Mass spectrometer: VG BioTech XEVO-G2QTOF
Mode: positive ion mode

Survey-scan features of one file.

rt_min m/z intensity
11.90 321.315 1.0e3
11.91 708.384 1.1e3
11.91 228.197 5.5e2
11.91 153.139 7.4e2
11.91 289.143 5.5e2
11.91 748.413 1.1e3
11.91 794.550 4.9e2
11.91 321.321 5.7e2
11.92 809.408 6.9e2
11.92 821.598 5.5e2
11.92 849.448 4.9e2
11.92 787.477 9.0e2
11.93 789.437 8.9e2
11.93 207.160 5.0e2
11.93 708.378 8.1e2
11.93 349.181 5.3e2
11.93 788.439 1.4e3
11.93 748.434 8.1e2
11.93 897.440 5.4e2
11.97 787.459 8.1e2
11.97 838.561 7.4e2
11.97 881.597 1.6e3
11.97 925.617 1.4e3
11.97 747.419 6.1e2
11.97 793.531 1.1e3
11.97 254.155 4.8e2
11.98 969.636 6.9e2
11.98 793.547 1.6e3
11.98 882.598 7.9e2
11.98 815.485 7.5e2
11.98 705.505 4.9e2
11.98 289.143 6.2e2
11.98 142.124 5.0e2
11.99 750.520 5.7e2
11.99 926.622 7.9e2
11.99 289.138 6.1e2
12.00 351.193 4.9e2
12.00 607.292 5.4e2
12.00 814.487 8.8e2
12.00 705.485 8.7e2
12.00 787.444 4.8e2
12.02 794.546 1.1e3
12.02 617.446 9.4e2
12.02 705.480 1.1e3
12.02 662.466 5.0e2
12.02 706.497 5.6e2
12.02 882.593 9.0e2
12.03 661.467 1.4e3
12.03 705.504 6.9e2
12.03 349.176 7.3e2
12.03 367.189 6.1e2
12.03 838.571 7.4e2
12.03 793.526 7.3e2
12.04 749.528 1.2e3
12.04 121.065 5.4e2
12.04 705.491 1.2e3
12.04 335.198 6.4e2
12.04 529.387 5.1e2
12.04 749.514 1.4e3
12.04 130.159 7.2e2
12.05 617.439 9.5e2
12.05 573.409 7.8e2
12.05 354.409 6.5e2
12.05 596.507 5.3e2
12.05 351.189 4.9e2
12.05 837.574 1.3e3
12.05 124.087 6.0e2
12.05 121.067 5.2e2
12.06 837.568 1.1e3
12.06 813.485 6.2e2
12.06 881.587 7.9e2
12.07 607.296 8.5e2
12.08 289.143 7.7e2
12.08 662.456 5.3e2
12.08 881.608 5.8e2
12.08 749.518 9.3e2
12.08 813.493 7.2e2
12.08 224.164 5.0e2
12.08 349.176 5.3e2
12.09 351.194 6.8e2
12.09 335.202 5.9e2
12.09 705.484 5.6e2
12.10 837.556 5.2e2
12.10 171.149 6.4e2
12.10 153.139 8.1e2
12.10 289.142 5.7e2
12.10 838.566 4.8e2
12.11 529.381 4.9e2
12.11 289.134 4.9e2
12.12 354.407 5.7e2
12.12 236.963 5.3e2
12.12 289.139 7.0e2
12.13 335.198 5.0e2
12.14 427.379 8.5e2
12.14 349.178 7.3e2
12.14 466.338 6.1e2
12.14 104.107 6.8e2
12.15 354.411 6.6e2
12.15 234.966 5.5e2
12.16 234.964 6.1e2
12.17 354.407 7.0e2
12.18 130.159 7.2e2
12.18 607.293 4.8e2
12.19 367.189 5.2e2
12.19 465.326 1.0e3
12.20 289.139 7.8e2
12.20 427.379 5.1e2
12.20 335.197 7.0e2
12.20 789.492 6.5e2
12.21 816.506 1.5e3
12.21 289.148 5.2e2
12.22 817.507 5.9e2
12.22 789.485 8.0e2
12.23 816.534 4.9e2
12.23 153.140 7.6e2
12.23 171.146 5.6e2
12.23 354.412 5.5e2
12.24 349.176 5.8e2
12.24 254.152 5.6e2
12.25 354.417 5.3e2
12.25 817.504 5.0e2
12.25 789.501 7.1e2
12.25 171.150 6.0e2
12.26 349.173 5.0e2
12.26 816.515 9.9e2
12.26 153.139 7.3e2
12.27 335.200 5.5e2
12.27 816.500 7.3e2
12.27 349.180 6.2e2
12.27 234.965 4.8e2
12.27 816.518 7.7e2
12.29 816.511 7.6e2
12.29 207.162 5.3e2
12.30 289.142 8.1e2
12.30 234.968 5.8e2
12.30 124.087 5.5e2
12.32 171.148 5.1e2
12.32 289.140 8.0e2
12.32 367.191 6.2e2
12.32 254.157 4.9e2
12.32 816.500 4.8e2
12.34 153.139 7.3e2
12.34 354.408 5.2e2
12.35 429.373 1.2e3
12.35 335.196 5.5e2
12.36 142.123 4.8e2
12.37 130.159 7.4e2
12.38 289.142 6.9e2
12.38 429.372 8.5e2
12.38 351.192 5.1e2
12.39 349.175 6.0e2
12.39 365.168 5.0e2
12.40 153.137 6.8e2
12.40 354.408 5.0e2
12.40 289.138 5.4e2
12.41 351.195 5.4e2
12.41 121.066 4.9e2
12.41 429.377 5.9e2
12.42 349.178 6.5e2
12.42 354.412 6.3e2
12.42 335.199 5.4e2
12.43 335.201 5.5e2
12.43 254.154 5.1e2
12.44 234.964 7.3e2
12.44 289.141 7.7e2
12.45 366.374 5.5e2
12.46 335.201 5.2e2
12.49 558.093 7.9e2
12.49 234.964 6.2e2
12.49 349.174 4.8e2
12.49 236.963 5.7e2
12.49 557.094 1.5e3
12.50 153.139 7.0e2
12.50 289.144 9.4e2
12.50 289.149 5.2e2
12.51 536.166 8.2e2
12.51 289.137 4.9e2
12.51 354.411 5.9e2
12.52 335.199 5.9e2
12.53 558.085 5.0e2
12.53 536.165 5.7e2
12.53 349.177 6.1e2
12.55 559.086 4.8e2
12.55 558.102 4.8e2
12.55 236.964 5.3e2
12.55 354.410 5.8e2
12.55 171.149 6.3e2
12.56 142.123 4.9e2
12.56 351.197 5.4e2
12.57 367.187 4.8e2
12.58 349.177 4.9e2
12.58 146.981 1.6e3
12.58 153.139 1.1e3
12.58 557.095 9.9e2
12.59 130.159 8.9e2
12.59 335.200 5.5e2
12.60 254.155 7.0e2
12.60 182.189 5.0e2
12.60 289.141 7.9e2
12.61 171.150 6.2e2
12.61 236.965 4.9e2
12.62 254.154 6.1e2
12.62 349.178 4.9e2
12.63 234.964 6.2e2
12.63 236.144 5.4e2
12.63 224.163 5.7e2
12.64 104.107 1.2e3
12.64 236.963 5.7e2
12.65 112.088 7.0e2
12.67 171.149 5.6e2
12.68 234.966 6.1e2
12.68 111.092 5.3e2
12.71 236.966 6.3e2
12.74 289.142 8.8e2
12.75 236.963 5.8e2
12.76 245.115 1.4e3
12.76 171.150 6.1e2
12.76 124.088 7.3e2
12.76 234.964 5.8e2
12.77 183.964 6.1e2
12.77 121.065 1.5e3
12.77 959.565 1.3e3
12.77 187.981 1.3e3
12.77 142.124 1.3e3
12.77 142.085 1.1e3
12.77 365.158 9.6e2
12.77 110.009 8.8e2
12.77 487.197 8.3e2
12.77 152.039 8.0e2
12.77 116.071 7.2e2
12.77 182.020 6.8e2
12.77 226.012 6.3e2
12.77 179.998 6.2e2
12.77 393.058 6.0e2
12.77 409.189 5.7e2
12.77 153.032 5.7e2
12.77 99.970 5.4e2
12.77 136.018 5.3e2
12.77 441.127 5.3e2
12.77 94.546 4.9e2
12.78 354.933 1.3e3
12.78 250.131 1.3e3
12.78 142.087 9.9e2
12.78 188.015 9.3e2
12.78 230.007 9.1e2
12.78 947.520 8.9e2
12.78 441.115 8.3e2
12.78 953.565 7.3e2
12.78 118.086 5.1e2
12.78 337.089 5.0e2
12.78 244.027 4.9e2
12.78 323.077 4.8e2
12.78 714.555 1.6e3
12.78 954.606 1.6e3
12.78 138.055 1.1e3
12.78 445.052 1.0e3
12.78 176.012 6.6e2
12.78 158.082 4.8e2
12.78 279.135 4.8e2
12.78 614.499 5.0e2
12.78 498.267 8.1e2
12.78 480.282 7.4e2
12.78 127.039 6.1e2
12.78 668.310 5.2e2
12.78 163.040 1.0e3
12.78 343.924 7.8e2
12.78 137.965 7.3e2
12.78 447.046 5.5e2
12.78 145.050 5.3e2
12.79 147.077 1.4e3
12.79 313.906 1.2e3
12.79 220.539 8.2e2
12.79 231.977 5.2e2
12.79 110.009 9.7e2
12.79 133.062 6.0e2
12.79 230.009 5.9e2
12.79 153.959 5.8e2
12.79 295.892 5.3e2
12.79 159.007 4.8e2
12.79 278.014 4.8e2
12.79 659.370 9.2e2
12.79 200.027 6.9e2
12.79 136.063 6.2e2
12.79 94.046 1.6e3
12.79 148.061 1.6e3
12.79 178.991 1.3e3
12.79 302.902 1.2e3
12.79 335.154 7.4e2
12.79 125.973 6.4e2
12.79 309.014 5.2e2
12.79 331.046 5.0e2
12.79 114.017 1.0e3
12.79 499.260 7.3e2
12.79 190.980 6.4e2
12.79 153.036 4.9e2
12.79 158.982 4.8e2
12.80 181.989 1.4e3
12.80 98.961 6.8e2
12.80 99.969 5.5e2
12.80 486.265 5.2e2
12.80 89.009 5.2e2
12.80 182.986 1.4e3
12.80 99.513 9.4e2
12.80 109.522 8.8e2
12.80 91.008 7.8e2
12.80 92.006 6.6e2
12.80 167.012 6.3e2
12.80 293.885 9.6e2
12.80 659.361 8.8e2
12.80 143.980 7.8e2
12.80 154.967 7.6e2
12.80 190.976 5.3e2
12.80 113.518 4.9e2
12.80 115.964 1.5e3
12.80 291.891 1.3e3
12.80 141.958 9.1e2
12.80 92.503 7.2e2
12.80 89.508 5.6e2
12.80 158.987 1.1e3
12.81 201.977 1.3e3
12.81 141.960 9.1e2
12.81 158.960 7.6e2
12.81 174.957 7.6e2
12.81 117.960 7.3e2
12.81 102.034 4.9e2
12.81 613.485 9.7e2
12.81 284.913 7.2e2
12.81 284.910 6.2e2
12.81 176.954 4.8e2
12.81 132.531 7.8e2
12.82 256.918 8.6e2
12.84 284.913 5.4e2
12.85 149.987 6.7e2
12.85 154.968 6.8e2
12.86 158.989 5.4e2
12.87 143.962 5.8e2
12.87 149.990 1.2e3
12.88 130.009 8.3e2
12.88 140.951 5.4e2
12.88 131.536 5.3e2
12.88 125.968 4.9e2
12.88 167.998 1.2e3
12.88 182.986 9.4e2
12.88 169.978 7.9e2
12.88 137.965 5.8e2
12.88 143.040 6.0e2
12.88 141.960 5.6e2
12.88 126.972 1.6e3
12.88 165.983 9.9e2
12.89 149.988 9.3e2
12.89 176.954 5.4e2
12.89 174.955 7.7e2
12.89 172.957 9.6e2
12.90 254.919 7.2e2
12.90 156.991 4.8e2
12.91 256.917 8.0e2
12.91 284.913 6.3e2
12.91 354.840 4.8e2
12.93 254.916 9.9e2
12.93 165.984 8.1e2
12.94 169.976 8.8e2
12.94 195.994 7.3e2
12.94 158.003 1.2e3
12.94 256.913 5.3e2
12.94 282.911 1.3e3
12.94 223.988 7.7e2
12.95 139.988 7.0e2
12.95 242.885 4.9e2
12.96 223.990 6.7e2
12.97 169.978 1.3e3
12.98 144.983 6.1e2
12.98 169.964 5.6e2
13.01 184.986 1.1e3
13.02 183.986 5.7e2
13.02 98.513 6.0e2
13.03 154.968 6.6e2
13.03 182.960 7.1e2
13.04 110.522 7.1e2
13.04 241.883 7.2e2
13.05 182.963 6.4e2
13.06 186.982 5.0e2
13.07 199.989 4.9e2
13.07 202.952 8.9e2
13.07 182.962 5.9e2
13.07 154.966 5.7e2
13.07 171.993 1.2e3
13.08 89.507 1.6e3
13.09 96.961 5.1e2
13.10 154.971 5.4e2
13.11 159.966 7.4e2
13.12 142.963 5.1e2
13.15 114.971 5.1e2
13.16 96.962 6.5e2
13.16 97.970 6.0e2
13.16 169.975 1.1e3
13.16 169.968 6.0e2
13.16 139.965 6.3e2
13.17 97.968 5.7e2
13.18 89.504 5.5e2
13.18 159.968 6.1e2
